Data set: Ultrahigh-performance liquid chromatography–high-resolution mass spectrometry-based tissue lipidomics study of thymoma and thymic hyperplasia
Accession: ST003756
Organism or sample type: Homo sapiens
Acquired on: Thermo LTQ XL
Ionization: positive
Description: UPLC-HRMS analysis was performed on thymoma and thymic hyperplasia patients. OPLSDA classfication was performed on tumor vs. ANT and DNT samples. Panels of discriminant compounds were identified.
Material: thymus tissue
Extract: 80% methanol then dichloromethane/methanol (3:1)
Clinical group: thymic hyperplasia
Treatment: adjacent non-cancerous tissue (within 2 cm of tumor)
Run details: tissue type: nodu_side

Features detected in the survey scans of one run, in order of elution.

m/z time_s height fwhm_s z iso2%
183.895 527 2.9e4 15 - -
736.549 527 2.8e4 8 3 -
735.688 527 2.6e4 9 - -
735.372 527 2.5e4 9 3 -
701.531 527 2.3e4 11 - -
734.891 527 2.1e4 10 3 -
734.993 527 2.0e4 13 3 -
735.011 527 1.8e4 10 3 -
734.287 527 1.8e4 12 - -
736.731 527 1.5e4 5 - -
315.340 527 1.2e4 6 - -
1142.259 527 1.2e4 15 - -
740.386 527 1.2e4 13 - -
778.572 527 1.2e4 15 - -
734.361 528 3.5e4 12 3 -
198.714 528 3.4e4 7 - -
734.859 528 3.3e4 12 2 -
734.787 528 2.9e4 13 - -
734.827 528 2.5e4 12 2 -
794.848 528 2.4e4 30 - -
734.830 528 2.3e4 7 2 -
734.874 528 2.1e4 7 3 -
760.382 528 2.0e4 6 - -
734.306 528 1.9e4 10 - -
734.315 528 1.9e4 11 - -
965.721 528 1.7e4 6 - -
186.976 528 1.6e4 17 - -
817.566 528 1.5e4 15 - -
198.720 528 1.2e4 12 - -
737.179 528 1.2e4 13 - -
163.351 528 1.2e4 8 - -
760.480 529 5.5e4 16 1 -
734.447 529 4.9e4 13 3 -
736.597 529 4.6e4 11 - -
737.593 529 4.0e4 10 - -
735.446 529 2.1e4 19 1 -
794.858 529 1.9e4 11 - -
734.981 529 1.9e4 12 3 -
734.932 529 1.8e4 10 3 -
734.966 529 1.7e4 12 - -
